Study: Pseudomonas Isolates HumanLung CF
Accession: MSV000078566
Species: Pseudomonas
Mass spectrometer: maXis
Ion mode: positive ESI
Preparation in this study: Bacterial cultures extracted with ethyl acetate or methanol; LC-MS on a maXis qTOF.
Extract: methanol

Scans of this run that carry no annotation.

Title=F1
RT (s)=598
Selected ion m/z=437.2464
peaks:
76.0850 85
98.0582 98
171.0315 69
184.8026 69
184.8942 71
189.0160 75
199.0114 73
243.9521 69
428.8644 100
434.3661 69
END

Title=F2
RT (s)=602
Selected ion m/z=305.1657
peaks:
68.9572 37
121.0377 43
129.9904 24
155.8675 34
268.1642 24
303.1010 99
303.1380 100
303.2304 27
END

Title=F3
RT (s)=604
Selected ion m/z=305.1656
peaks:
100.0443 55
158.9579 52
228.9835 47
237.8623 47
241.2930 54
263.2024 65
277.1593 56
296.8410 55
303.0993 100
303.1393 50
END

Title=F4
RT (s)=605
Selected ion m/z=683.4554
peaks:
131.0928 59
171.1329 73
261.0922 71
362.0721 100
456.2259 74
520.4362 96
613.0095 75
617.4214 64
656.2388 71
680.4625 58
END

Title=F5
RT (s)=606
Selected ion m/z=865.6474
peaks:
177.0047 89
265.9691 86
294.9514 76
362.9242 81
430.9123 100
513.0139 82
578.5132 89
757.5219 78
762.5551 78
861.6814 84
END

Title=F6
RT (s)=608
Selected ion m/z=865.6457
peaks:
149.1307 69
226.9464 75
447.1389 66
480.2432 74
566.8770 94
623.9545 60
745.4904 59
762.4981 84
862.6790 100
863.6854 64
END

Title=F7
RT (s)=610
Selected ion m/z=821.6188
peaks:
135.0011 77
165.0100 72
195.1405 100
226.9488 78
292.9635 72
459.2747 74
480.2573 91
566.8972 80
719.4735 97
817.5131 88
END

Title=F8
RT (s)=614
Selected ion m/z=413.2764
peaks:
246.0667 81
279.0905 67
287.0439 66
301.1362 75
302.1643 66
343.6595 69
349.1697 66
365.7503 69
395.3949 100
411.2029 67
END

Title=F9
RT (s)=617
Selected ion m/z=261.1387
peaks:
99.8513 32
106.8735 38
175.0613 100
187.0625 30
188.0734 36
191.2271 41
226.1561 35
234.8463 33
255.9165 29
258.9204 38
END

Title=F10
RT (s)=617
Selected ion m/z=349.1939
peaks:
205.9075 100
218.1701 66
258.9428 63
269.1393 61
281.9262 78
333.0826 78
333.9910 64
341.7220 75
347.1667 100
347.2946 64
END

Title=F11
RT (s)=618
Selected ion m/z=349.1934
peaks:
88.0674 90
90.0880 75
132.9858 75
197.9433 80
218.1847 100
219.1756 73
226.9586 84
249.1911 73
347.1052 78
END

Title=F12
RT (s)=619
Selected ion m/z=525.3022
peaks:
167.1352 53
171.1071 60
246.1820 58
298.3235 64
321.8637 54
322.1743 67
518.3140 57
519.3337 67
523.2905 60
523.3983 100
END

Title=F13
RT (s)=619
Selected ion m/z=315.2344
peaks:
54.0517 31
59.9256 37
153.8198 44
199.1318 42
251.1673 43
293.8794 41
309.2465 36
312.7544 36
313.2136 100
313.3519 42
END

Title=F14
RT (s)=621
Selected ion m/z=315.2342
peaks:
175.0699 43
234.0785 58
271.7797 46
273.0868 46
277.2221 36
283.8737 46
296.3372 59
309.9084 54
313.2073 100
313.3580 27
END

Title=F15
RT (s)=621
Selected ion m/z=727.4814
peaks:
132.9881 65
135.0057 55
163.1492 61
226.9483 57
280.2715 55
393.2098 56
589.5174 65
591.5276 100
645.0585 56
692.9727 61
END

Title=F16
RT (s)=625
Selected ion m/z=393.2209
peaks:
221.0835 88
227.1927 94
256.2224 92
289.9503 94
320.1958 78
323.0539 88
332.1902 80
379.2205 100
390.1818 74
END

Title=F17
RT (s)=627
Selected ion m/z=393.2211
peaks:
226.9559 82
255.2297 69
257.0766 69
268.9568 84
350.1410 75
359.2388 89
367.0568 82
382.3538 100
390.1783 91
391.1725 65
END

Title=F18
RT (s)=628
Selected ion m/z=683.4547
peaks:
149.1382 59
155.0663 57
236.9336 64
263.1864 73
329.0861 60
539.4744 74
540.4774 100
546.4398 66
598.3356 61
681.4932 58
END

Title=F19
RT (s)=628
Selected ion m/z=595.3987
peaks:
161.9748 60
171.0602 91
259.1095 58
265.9697 66
420.8921 58
431.7744 64
463.2869 62
525.2878 90
526.2994 100
579.4841 82
END

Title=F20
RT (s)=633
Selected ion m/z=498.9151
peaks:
109.8414 11
158.9641 14
226.9515 100
227.9523 14
293.9240 11
294.9449 14
430.9062 11
496.8396 11
497.2726 14
497.3601 16
END

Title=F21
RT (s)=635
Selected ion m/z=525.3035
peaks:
184.8858 80
226.9495 58
247.2006 66
437.1566 56
456.1364 68
458.9453 61
512.3834 56
522.5914 58
523.5543 100
523.5984 95
END

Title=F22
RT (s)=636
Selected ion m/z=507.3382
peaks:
158.9677 62
166.0847 73
199.0987 75
304.9713 64
341.2143 64
422.2231 64
437.2311 100
438.2372 83
475.7929 83
505.3482 95
END

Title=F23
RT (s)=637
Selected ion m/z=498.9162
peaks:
104.8490 12
158.9628 25
226.9243 13
226.9518 100
294.9420 18
362.9270 44
456.3200 16
463.3640 12
497.1639 12
497.3889 16
END

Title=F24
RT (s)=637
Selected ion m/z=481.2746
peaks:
133.0847 53
194.0883 61
203.1759 49
226.9517 55
289.8894 51
380.1393 51
441.3022 57
447.2615 61
478.7930 71
479.2616 100
END

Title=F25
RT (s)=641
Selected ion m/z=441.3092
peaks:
108.0553 38
121.0989 39
242.9212 36
375.1897 37
381.1675 37
406.2128 45
437.9392 35
438.2351 88
438.4931 61
439.2659 100
END

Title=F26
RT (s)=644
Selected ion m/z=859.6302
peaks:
226.9498 7
266.0397 6
315.1495 8
362.9271 7
441.2962 100
442.2969 40
443.3069 15
777.4672 5
793.4990 7
857.5643 6
END

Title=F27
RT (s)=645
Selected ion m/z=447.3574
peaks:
158.9832 55
199.8181 51
205.1092 52
226.9553 100
270.9674 50
342.1898 49
377.1079 49
381.2959 84
444.3068 77
445.1419 57
END

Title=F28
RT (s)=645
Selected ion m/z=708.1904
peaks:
259.9142 57
285.1361 55
357.0641 57
359.0165 54
496.2708 69
565.5014 100
566.4930 92
686.8022 57
706.4601 79
706.5018 91
END

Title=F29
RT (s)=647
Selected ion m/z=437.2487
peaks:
145.9314 78
189.0163 96
199.1156 89
235.0572 83
241.9738 100
251.0450 78
252.0612 94
355.1367 98
418.9030 93
434.2938 98
END

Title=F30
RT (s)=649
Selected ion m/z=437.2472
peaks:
190.1258 67
247.8935 51
261.1635 55
285.2874 77
317.7690 55
320.8586 100
368.2512 56
382.3073 55
398.1732 63
435.2047 56
END

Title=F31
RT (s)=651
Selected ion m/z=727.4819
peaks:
185.8915 70
226.9521 73
261.1342 67
270.9788 82
297.2628 53
311.1839 81
441.2893 64
589.5087 100
657.3541 71
723.5212 75
END

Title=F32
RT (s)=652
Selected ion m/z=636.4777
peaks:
158.9618 38
226.9507 59
362.9272 38
430.9164 45
495.4380 100
496.4442 32
569.3107 26
633.4753 29
634.4587 16
634.5457 14
END

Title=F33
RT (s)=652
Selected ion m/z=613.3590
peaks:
158.9617 38
226.9497 41
265.9889 46
270.9767 100
282.3105 41
328.0832 43
357.0734 43
474.9483 58
611.3504 37
611.4229 45
END

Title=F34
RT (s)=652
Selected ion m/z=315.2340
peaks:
106.0924 67
146.8628 66
172.9677 59
199.0928 63
249.9331 57
260.8674 70
273.1133 60
313.2053 100
313.3260 56
313.3584 67
END

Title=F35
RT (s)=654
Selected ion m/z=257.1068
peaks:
166.8371 54
174.0580 100
175.0636 55
185.0813 54
186.0598 69
188.0735 63
212.1293 72
228.1653 58
255.1186 61
255.1433 60
END

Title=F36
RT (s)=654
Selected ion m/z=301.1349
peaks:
145.1559 53
160.1366 61
165.0123 58
169.9119 68
184.8901 67
186.8830 54
220.9355 56
256.2605 53
257.1945 51
298.3444 100
END

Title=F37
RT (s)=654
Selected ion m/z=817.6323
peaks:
226.9513 17
242.9215 8
248.0275 8
325.0272 9
325.0703 8
337.1511 8
362.9210 8
441.2935 13
814.5098 16
815.5127 100
END

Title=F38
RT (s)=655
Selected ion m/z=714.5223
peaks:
158.9609 16
164.0072 25
226.9530 31
294.9345 11
575.5066 26
576.5101 11
577.5164 100
578.5221 41
711.4304 18
712.4344 14
END

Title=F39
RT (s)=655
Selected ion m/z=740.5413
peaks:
120.9658 62
158.9617 23
164.0076 100
226.9498 25
577.5178 89
579.5296 21
599.4997 44
600.4949 22
603.5349 26
738.5009 40
END

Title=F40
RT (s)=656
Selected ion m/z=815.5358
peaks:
132.0719 74
226.9497 100
254.1815 76
266.0393 82
270.9733 90
315.1634 77
393.2927 76
441.3017 98
474.9439 83
813.4990 74
END

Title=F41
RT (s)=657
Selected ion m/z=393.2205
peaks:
130.9312 41
133.0869 32
158.9554 36
173.0854 33
184.8869 31
322.8535 41
350.0625 36
362.1367 33
390.1897 33
391.1955 100
END

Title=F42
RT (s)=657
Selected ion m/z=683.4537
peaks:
121.1099 47
184.8864 44
185.9946 48
495.2179 42
521.4507 86
523.3409 43
613.3478 100
679.9616 44
681.4151 43
681.4760 63
END

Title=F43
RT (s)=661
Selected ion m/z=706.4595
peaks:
167.9806 89
185.9913 63
226.9464 100
356.2805 42
362.9287 78
430.9157 54
431.9146 39
435.1782 35
495.2650 54
498.9001 39
END

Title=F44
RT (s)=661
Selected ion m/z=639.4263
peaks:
175.0963 55
232.9840 57
283.2640 48
362.9260 68
371.2193 48
430.2622 50
495.4426 100
496.4522 59
507.4104 54
637.4106 49
END

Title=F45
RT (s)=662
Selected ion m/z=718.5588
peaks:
123.1196 5
226.9487 11
575.4990 10
577.5183 100
578.5250 31
579.5286 12
714.5032 5
715.5064 8
716.4321 5
716.5235 5
END

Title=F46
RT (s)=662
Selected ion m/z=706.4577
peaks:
116.0770 23
185.9904 26
226.9479 100
413.1980 37
414.2086 23
430.9131 45
478.2250 49
551.3394 23
569.3229 25
640.4023 27
END

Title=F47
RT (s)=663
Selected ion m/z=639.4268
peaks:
111.0019 46
129.9883 73
155.0639 45
283.2669 46
362.9254 55
569.3227 100
570.3083 65
608.3938 45
636.4303 59
637.4568 75
END

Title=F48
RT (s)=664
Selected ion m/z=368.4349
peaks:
113.0615 100
188.1255 72
196.0837 95
260.1130 72
274.9744 82
299.1631 93
300.9829 89
332.3753 79
342.8893 79
353.8403 77
END

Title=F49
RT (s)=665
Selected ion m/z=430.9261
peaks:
74.0903 11
158.9628 32
226.9501 100
227.9582 12
261.1441 10
278.1807 10
283.9010 11
429.1986 11
429.2844 11
429.3166 37
END

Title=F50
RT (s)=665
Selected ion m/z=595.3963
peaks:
165.0636 58
175.1281 60
193.0669 67
200.1077 74
226.9459 100
339.1637 60
340.3592 68
347.1764 82
455.3244 59
525.2896 93
END

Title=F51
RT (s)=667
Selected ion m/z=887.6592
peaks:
226.9515 16
329.1692 8
430.9191 12
439.2483 9
455.3091 100
456.3132 38
471.2953 8
473.3796 9
497.3459 8
611.9174 9
END

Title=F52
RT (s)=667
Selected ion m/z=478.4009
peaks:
142.1632 45
311.1395 45
419.2448 50
433.3323 78
434.3374 51
441.3165 100
453.3371 51
475.1409 47
475.4120 46
476.3035 64
END

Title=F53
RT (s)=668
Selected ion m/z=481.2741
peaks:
141.1733 30
158.9580 34
366.8549 30
391.3504 32
405.3478 30
411.2657 30
434.3263 46
441.2934 100
442.3043 32
479.2497 46
END

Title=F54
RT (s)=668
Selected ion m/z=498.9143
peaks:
158.9618 43
226.9497 100
362.9232 28
455.3144 91
456.3185 21
496.2429 14
496.3271 18
497.2408 15
497.2846 37
497.3753 16
END

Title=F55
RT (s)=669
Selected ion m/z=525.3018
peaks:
177.0422 42
242.1563 51
348.9879 42
455.3132 100
456.3148 61
458.9505 67
487.4257 41
522.3405 53
522.5893 67
523.5780 43
END

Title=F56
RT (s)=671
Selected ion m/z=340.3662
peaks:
79.9191 81
128.1033 86
133.0848 79
142.1585 93
158.1539 100
193.7892 95
203.0882 77
235.1181 75
320.2352 79
338.3351 98
END

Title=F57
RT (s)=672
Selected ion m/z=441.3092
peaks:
236.9860 28
248.2097 33
315.1627 58
321.8432 27
380.2601 32
394.2728 27
438.2382 100
438.3194 32
438.5011 27
439.3150 31
END

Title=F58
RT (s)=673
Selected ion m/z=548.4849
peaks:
129.0509 100
140.0763 59
158.0864 59
205.1606 68
422.1672 60
481.2574 87
482.2660 86
529.3843 72
529.4818 64
544.9857 63
END

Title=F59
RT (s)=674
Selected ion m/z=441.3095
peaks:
127.1435 58
275.1084 60
327.1906 51
369.4090 62
388.0082 53
396.1673 49
425.1770 57
438.2350 100
438.7858 51
439.2204 60
END

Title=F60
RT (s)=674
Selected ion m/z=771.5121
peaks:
158.9634 89
195.0064 47
226.9510 100
227.9539 36
362.9265 47
430.9125 91
498.8978 94
707.4500 39
769.5056 42
769.5511 37
END
